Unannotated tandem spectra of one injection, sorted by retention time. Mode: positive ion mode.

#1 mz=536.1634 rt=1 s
149.0443;0.46
167.0547;0.20
221.0834;0.09
223.0626;0.10
225.0419;0.04
239.0938;0.06
281.0500;0.49
299.0606;1.00
326.9648;0.02
341.0167;0.06
344.9749;0.21
359.0272;0.17
415.0349;0.43
503.1038;0.03

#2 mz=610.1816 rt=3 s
149.0444;0.16
167.0549;0.06
221.0836;0.22
225.0417;0.02
239.0941;0.16
281.0502;0.11
285.0086;0.28
299.0608;0.21
344.9753;0.05
355.0689;1.00
400.9835;0.08
415.0349;0.10
418.9937;0.09
489.0558;0.02

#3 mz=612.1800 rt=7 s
149.0442;0.69
167.0550;0.28
221.0834;0.60
223.0797;0.23
239.0933;0.39
285.0081;1.00
286.0087;0.41
287.0053;0.75
299.0605;0.48
301.0573;0.33
355.0687;0.76
356.0682;0.40
357.0663;0.99
420.9904;0.28

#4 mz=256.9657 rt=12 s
169.0921;0.10
180.0896;0.09
181.1579;0.11
183.1924;0.10
195.1233;0.10
197.0536;0.40
199.1494;0.26
211.0837;0.20
215.0186;0.46
215.9409;0.75
220.2037;0.12
229.1394;0.09
239.1845;1.00
240.2090;0.46

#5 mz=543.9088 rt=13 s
195.1130;0.15
456.8865;0.14
460.8938;0.12
468.6588;0.33
483.9265;0.18
485.9533;0.13
487.3542;0.13
500.0949;0.13
508.4023;0.17
509.3681;0.25
510.8114;0.12
525.4467;0.22
526.3072;1.00
527.0559;0.43

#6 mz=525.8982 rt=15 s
283.2568;0.05
385.4167;0.06
409.4120;0.05
428.0389;0.07
447.4460;0.07
464.2477;0.05
464.9538;0.07
466.1013;0.07
467.2817;0.07
503.5484;0.06
508.1490;0.49
509.1076;1.00
510.8926;0.11
520.2731;0.06

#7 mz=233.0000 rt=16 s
109.1236;0.11
110.1473;0.06
132.9988;0.04
149.1327;0.14
163.1590;0.17
173.0822;0.32
174.2197;0.09
175.1869;0.37
177.1453;0.11
189.1604;0.22
191.0865;0.16
192.0127;0.15
201.0066;0.09
215.2601;1.00

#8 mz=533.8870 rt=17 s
225.1869;0.18
341.2336;0.13
359.3262;0.15
373.2899;0.16
429.4619;0.16
445.2800;0.26
459.5540;0.18
471.5139;0.17
490.2767;0.32
491.8087;0.20
502.4505;0.15
515.4871;1.00
516.2299;0.68
517.4093;0.49

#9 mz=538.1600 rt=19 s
149.0444;0.77
150.0434;0.13
151.0411;0.16
167.0547;0.32
281.0499;0.46
282.0498;0.21
283.0474;0.47
299.0604;0.92
300.0614;0.39
301.0580;1.00
346.9725;0.30
361.0239;0.24
416.0340;0.11
417.0330;0.76

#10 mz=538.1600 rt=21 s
281.0255;0.07
282.0868;0.05
283.0217;0.15
505.1769;0.36
520.0963;0.07
521.1671;1.00

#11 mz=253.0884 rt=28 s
138.1378;0.28
139.1848;0.09
141.1329;0.08
153.1895;0.20
154.1258;0.07
180.2019;0.36
181.2309;0.31
193.0808;0.08
195.2028;0.25
196.1625;0.23
197.2321;0.07
217.1373;0.13
235.1963;1.00
236.2462;0.22

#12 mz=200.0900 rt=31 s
85.0143;0.05
125.0052;0.08
139.0682;0.10
140.0829;0.27
142.0438;0.09
152.0099;0.10
154.0108;0.15
158.1280;0.20
159.0044;0.96
164.2026;0.07
165.1963;0.06
172.1018;0.08
182.0103;1.00
183.1552;0.41

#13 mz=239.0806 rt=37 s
113.0855;0.04
124.1152;0.10
133.0691;0.09
139.1855;0.10
140.1161;0.04
143.1850;0.03
161.0654;0.02
177.1343;0.03
179.1419;0.08
182.1320;0.19
193.2144;0.07
197.8597;0.21
203.1392;0.10
221.1736;1.00

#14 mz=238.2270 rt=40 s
119.1609;0.07
124.1004;0.45
138.0870;0.43
139.1222;0.47
166.1572;1.00
178.0409;0.09
180.1384;0.09
181.1743;0.20
194.9540;0.08
195.9965;0.17
196.9683;0.29
197.9407;0.07
220.0797;0.26
221.1234;0.13

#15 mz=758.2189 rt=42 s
149.0442;0.53
167.0547;0.23
221.0829;0.34
225.0416;0.22
239.0941;0.19
281.0499;0.51
285.0099;0.10
299.0605;1.00
341.0171;0.28
344.9738;0.22
355.0703;0.29
359.0270;0.74
415.0346;0.48
429.0873;0.14

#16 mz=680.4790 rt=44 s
249.2206;0.12
463.2346;0.12
495.4507;0.15
562.2110;0.14
590.8948;0.13
620.3322;0.10
621.0503;0.52
622.2212;0.17
624.5499;0.27
645.4220;0.39
649.7781;0.18
662.3198;1.00
663.3064;0.33
664.4844;0.11

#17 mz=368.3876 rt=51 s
152.1605;0.16
251.1394;0.29
282.9293;0.15
284.3111;0.14
295.1091;0.18
307.2565;0.18
308.2824;0.16
309.0085;0.20
310.0951;0.59
311.3011;0.18
325.9944;0.39
327.2197;0.66
350.1983;0.82
351.1310;1.00

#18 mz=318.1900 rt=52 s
109.1422;0.21
127.1073;0.24
157.0669;0.76
169.1792;0.32
183.1623;0.14
258.1306;0.35
261.0553;0.23
267.2742;0.16
273.2195;0.23
276.9458;0.37
283.1699;0.70
298.8972;0.25
300.2624;0.41
301.1525;1.00

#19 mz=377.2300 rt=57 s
237.1062;0.07
247.2203;0.08
261.1862;0.10
313.9466;0.07
316.9617;0.14
317.9150;0.12
333.1119;0.08
334.9626;0.19
336.9981;0.10
341.1968;0.15
359.1099;1.00
360.1487;0.30
361.0465;0.12
369.0206;0.07

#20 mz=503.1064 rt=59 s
221.0657;0.08
281.0866;1.00
340.9509;0.20
385.2327;0.12
415.1290;0.37
443.0108;0.29
444.0902;0.08
445.1971;0.08
447.3680;0.10
457.3476;0.12
459.2972;0.11
468.3960;0.08
484.9555;0.40
486.2013;0.15

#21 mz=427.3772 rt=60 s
111.0466;0.04
129.0211;0.13
141.1487;0.05
185.1129;0.10
269.2228;1.00
283.1985;0.03
287.3140;0.17
295.3203;0.04
315.2756;0.13
367.1465;0.10
369.0466;0.03
384.4355;0.04
409.1581;0.15
410.0609;0.07

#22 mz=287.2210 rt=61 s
179.0358;0.11
183.1760;0.08
215.1132;0.28
215.8913;0.10
219.2719;0.12
223.2281;0.14
227.1139;0.08
231.2410;0.10
243.2361;0.13
244.0155;0.07
245.1936;0.10
246.0669;0.09
269.2815;1.00
270.2430;0.34

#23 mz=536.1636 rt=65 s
149.0443;0.43
167.0548;0.20
221.0834;0.09
223.0626;0.09
225.0418;0.03
239.0935;0.06
281.0500;0.49
299.0606;1.00
341.0163;0.07
344.9753;0.20
355.0674;0.02
359.0272;0.16
415.0349;0.43
503.1040;0.02

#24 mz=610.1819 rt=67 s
149.0443;0.15
167.0548;0.05
221.0835;0.23
225.0427;0.02
239.0939;0.17
281.0502;0.12
285.0086;0.29
299.0607;0.23
344.9753;0.05
355.0687;1.00
373.0789;0.02
400.9833;0.09
415.0347;0.11
418.9938;0.09

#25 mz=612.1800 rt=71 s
149.0443;0.55
167.0550;0.24
221.0835;0.62
239.0943;0.39
285.0084;0.93
286.0082;0.48
287.0057;0.72
299.0607;0.47
301.0578;0.37
355.0684;0.58
356.0687;0.34
357.0665;1.00
402.9808;0.27
420.9908;0.28

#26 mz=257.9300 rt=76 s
90.8895;0.08
98.9404;0.08
111.0726;0.07
113.0589;0.10
149.1148;0.07
163.0598;0.06
216.9090;0.14
234.8978;0.13
249.2164;0.08
257.9313;1.00

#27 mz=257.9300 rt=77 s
112.0230;0.03
144.1373;0.03
153.1285;0.05
173.0673;0.10
187.1847;0.04
197.1226;0.08
198.0607;0.07
212.1265;0.03
217.0269;0.47
220.2646;0.04
222.2209;0.03
230.1895;0.06
241.1725;1.00
242.1128;0.04

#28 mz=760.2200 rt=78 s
280.9995;0.88
282.2554;0.25
283.0552;0.89
354.9323;0.18
429.2845;0.19
430.2033;0.28
431.3020;0.31
503.2375;0.25
504.3488;0.26
505.2041;1.00
575.6920;0.22
606.6604;0.25
742.5293;0.21
743.1841;0.19

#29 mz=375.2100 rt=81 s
109.0528;0.11
245.1088;0.10
275.2296;0.11
312.9212;0.14
314.9476;0.32
316.2521;0.16
317.0381;0.24
321.8625;0.13
334.8916;0.25
339.1609;0.14
340.2532;0.23
354.9015;0.20
357.0532;1.00
358.2612;0.71

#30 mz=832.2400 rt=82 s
267.0895;0.19
281.0878;0.21
341.0754;0.14
355.1816;1.00
429.2653;0.11
503.1480;0.13
567.6685;0.10
698.4054;0.07
745.7291;0.10
787.3073;0.10
798.5857;0.07
814.0204;0.10
814.7128;0.09
830.5210;0.09

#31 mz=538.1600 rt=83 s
149.0442;0.73
151.0404;0.13
167.0546;0.29
223.0627;0.11
281.0497;0.48
282.0508;0.16
283.0466;0.45
299.0604;0.82
300.0612;0.41
301.0575;1.00
344.9752;0.12
346.9723;0.29
361.0245;0.24
417.0327;0.79

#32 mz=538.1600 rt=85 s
281.0419;0.11
282.0334;0.05
283.0281;0.13
505.1656;0.39
520.1385;0.09
521.1857;1.00
522.1372;0.03

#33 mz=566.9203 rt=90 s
437.3017;0.23
467.1166;0.21
468.3894;0.22
507.0196;0.83
509.4515;0.42
511.1179;0.21
524.1590;0.25
526.0732;0.36
530.9995;0.25
532.4293;0.23
539.2457;0.17
548.6135;0.87
549.4810;1.00
550.4328;0.19

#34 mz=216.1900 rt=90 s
95.9823;0.04
98.9853;0.05
103.0758;0.04
115.9639;0.17
118.9052;0.05
135.0145;0.05
136.0491;0.05
140.0605;0.05
142.9955;0.05
156.8899;0.12
174.9002;0.18
175.1604;0.05
192.9098;0.14
198.1845;1.00

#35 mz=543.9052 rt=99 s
251.1194;0.23
280.8471;0.30
350.1139;0.25
355.3603;0.20
423.2767;0.20
445.9023;0.38
453.9478;0.27
471.2994;0.21
486.2630;0.20
500.4933;0.26
502.7898;0.27
525.2990;0.48
526.2552;0.73
527.2921;1.00

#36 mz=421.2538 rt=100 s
97.0789;0.05
167.1675;0.04
265.2628;0.11
291.2926;0.05
304.0592;0.10
341.0345;0.06
343.2969;0.06
347.3016;0.05
361.1692;0.10
376.8030;0.15
378.8350;0.13
385.3297;0.17
403.1718;1.00
404.0292;0.13

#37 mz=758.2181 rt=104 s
149.0444;0.59
167.0548;0.21
221.0832;0.23
225.0424;0.28
239.0938;0.30
281.0501;0.56
285.0081;0.13
299.0607;1.00
341.0164;0.29
344.9770;0.16
355.0681;0.42
359.0270;0.79
415.0349;0.63
429.0845;0.23

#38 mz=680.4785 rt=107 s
357.3577;0.15
474.3645;0.15
527.4960;0.18
533.2437;0.15
540.1328;0.42
618.9868;0.15
620.8417;0.30
622.2025;0.26
623.2322;0.51
624.5143;0.70
639.0086;0.26
645.2513;0.15
662.4631;1.00
663.3275;0.75

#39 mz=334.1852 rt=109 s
111.1317;0.21
169.1498;0.41
187.1618;0.18
213.1953;0.19
236.2977;0.17
241.2837;0.20
257.2337;0.48
274.1404;0.42
275.0280;0.29
285.0296;0.29
298.3515;0.28
299.3165;0.46
316.1901;0.85
317.2422;1.00

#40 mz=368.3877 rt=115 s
226.8866;0.15
256.2561;0.14
282.2888;0.14
289.0455;0.11
307.2638;0.21
309.0345;0.42
309.9708;0.23
324.1025;0.15
324.9397;0.15
327.0965;0.36
340.3972;0.35
341.1467;0.14
350.2646;0.64
351.1683;1.00

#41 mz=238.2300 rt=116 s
138.1746;0.55
139.1085;0.65
166.1631;1.00
178.0266;0.10
179.1698;0.05
180.1656;0.12
181.1799;0.12
182.1525;0.08
195.1414;0.08
196.2055;0.11
197.0732;0.17
219.2712;0.04
220.2813;0.23
221.2111;0.16

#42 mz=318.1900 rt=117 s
97.1249;0.12
101.1192;0.06
155.1019;0.06
205.2325;0.07
228.2855;0.06
239.1747;0.07
242.2770;0.10
258.1511;0.14
258.9796;0.34
274.2737;0.13
276.1965;0.08
277.0806;0.36
283.2090;0.06
301.2685;1.00

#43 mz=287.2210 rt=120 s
97.0046;0.04
98.9843;0.03
121.0499;0.02
124.9999;0.05
128.9518;0.04
132.9879;0.02
160.9751;0.05
162.9729;0.03
175.1573;0.02
177.0667;1.00
222.9662;0.03
224.9660;0.06

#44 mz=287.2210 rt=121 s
105.0993;0.08
129.0182;0.08
143.1115;0.08
177.0577;0.39
187.0891;0.12
197.0896;0.09
199.2441;0.10
203.1633;0.09
213.0171;0.11
223.1757;0.10
229.8469;0.10
245.0560;0.09
251.2593;0.10
269.1292;1.00

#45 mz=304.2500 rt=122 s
69.0871;0.11
110.8869;0.08
113.0195;0.06
127.0210;0.08
141.0235;0.06
145.1330;0.03
215.1848;0.12
216.1268;0.15
244.1076;0.11
244.9755;0.07
258.3158;0.13
259.1057;0.15
262.9364;0.10
287.0796;1.00

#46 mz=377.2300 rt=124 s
113.0837;0.11
225.1450;0.11
245.2783;0.11
247.1194;0.11
266.9670;0.12
316.8546;0.50
318.8954;0.19
331.2375;0.18
333.2282;0.19
334.8891;0.29
341.2444;0.14
342.1876;0.17
359.1550;1.00
360.1748;0.42

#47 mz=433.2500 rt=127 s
98.9839;1.00
109.0780;0.06
150.8431;0.06
187.9421;0.05
208.9518;0.13
210.9490;0.23
212.9456;0.07
261.9907;0.06
373.9234;0.06
375.0928;0.06

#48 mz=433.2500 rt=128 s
208.9291;0.17
211.1310;0.15
275.3024;0.23
320.9637;0.90
322.9792;0.50
334.9820;0.22
343.1940;0.24
345.0900;0.18
360.9989;0.19
373.0532;0.47
397.3061;0.15
415.2908;1.00
416.2536;0.97
417.0317;0.14

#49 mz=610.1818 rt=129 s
149.0445;0.15
167.0550;0.07
221.0837;0.26
225.0419;0.03
239.0942;0.16
281.0503;0.10
285.0088;0.28
299.0608;0.21
344.9757;0.05
355.0692;1.00
373.0791;0.02
400.9836;0.10
415.0351;0.10
418.9944;0.09

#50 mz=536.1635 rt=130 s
149.0445;0.45
167.0550;0.20
221.0837;0.09
223.0630;0.09
225.0422;0.03
239.0944;0.06
281.0504;0.49
299.0610;1.00
326.9643;0.03
341.0168;0.06
344.9758;0.21
359.0276;0.16
415.0356;0.46
503.1069;0.04

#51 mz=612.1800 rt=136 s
149.0443;0.20
221.0832;0.25
239.0936;0.18
281.0506;0.10
285.0086;0.23
287.0052;0.18
299.0607;0.15
301.0572;0.15
355.0684;0.59
356.0688;0.33
357.0659;1.00
402.9819;0.12
417.0316;0.13
420.9922;0.12

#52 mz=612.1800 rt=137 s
266.9960;0.03
281.0663;0.03
282.0158;0.02
283.1033;0.03
355.0691;0.57
356.0596;0.40
357.0570;1.00
357.8066;0.03
372.2804;0.02
373.0658;0.05
579.2593;0.07
593.5629;0.04
595.0778;0.06

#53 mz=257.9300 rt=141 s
135.0356;0.03
143.0431;0.03
160.1636;0.03
196.9334;0.10
198.1337;0.14
199.2538;0.13
211.2370;0.08
213.9642;0.05
216.1148;0.05
216.9881;0.44
223.1874;0.13
239.2242;0.18
240.0994;0.24
241.0918;1.00

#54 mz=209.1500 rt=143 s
112.0241;0.03
125.1484;0.03
127.1707;0.03
133.1324;0.13
147.1372;0.04
153.1578;0.16
163.2103;0.15
173.2250;0.06
181.1080;0.02
191.1855;1.00
192.1821;0.05

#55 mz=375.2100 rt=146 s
137.0975;0.08
192.8611;0.10
219.1507;0.09
315.0222;0.32
316.0047;0.09
317.3156;0.11
322.1111;0.15
331.2908;0.20
332.9843;0.37
334.0018;0.09
339.2260;0.19
340.3327;0.19
357.2716;1.00
358.0788;0.41

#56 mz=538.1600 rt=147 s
149.0443;0.70
151.0409;0.20
167.0547;0.31
281.0503;0.42
282.0504;0.16
283.0471;0.51
299.0605;0.87
300.0613;0.34
301.0577;1.00
346.9730;0.28
361.0236;0.23
415.0347;0.11
416.0346;0.13
417.0330;0.79

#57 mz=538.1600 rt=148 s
281.0329;0.08
282.1071;0.05
283.0152;0.11
505.1482;0.42
519.8323;0.04
521.1616;1.00

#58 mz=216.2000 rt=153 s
100.1117;0.05
115.9637;0.11
136.9305;0.06
140.1429;0.07
154.9410;0.07
174.9004;0.10
174.9923;0.08
192.8562;0.04
192.9094;0.06
198.0744;0.06
198.1844;1.00
210.8822;0.05

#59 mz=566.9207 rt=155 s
382.2662;0.10
447.1439;0.10
469.1012;0.34
486.9901;0.12
491.9066;0.15
506.9314;0.15
526.0325;0.21
530.6016;0.12
531.2954;0.20
540.9758;0.11
548.3605;0.57
549.3414;1.00
550.2875;0.23
558.7715;0.10

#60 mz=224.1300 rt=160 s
112.1414;0.15
124.0609;1.00
140.1074;0.36
141.1878;0.18
147.1061;0.13
167.1984;0.42
168.2044;0.20
179.2019;0.32
181.0049;0.13
182.1234;0.32
189.0580;0.42
196.1143;0.33
207.1787;0.63
208.1436;0.31

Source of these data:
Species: Homo sapiens
MS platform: LTQ Orbitrap Velos
Treatment: icMERS-CoV infection
Material: primary human airway epithelial cells
Time: 24 h
Method: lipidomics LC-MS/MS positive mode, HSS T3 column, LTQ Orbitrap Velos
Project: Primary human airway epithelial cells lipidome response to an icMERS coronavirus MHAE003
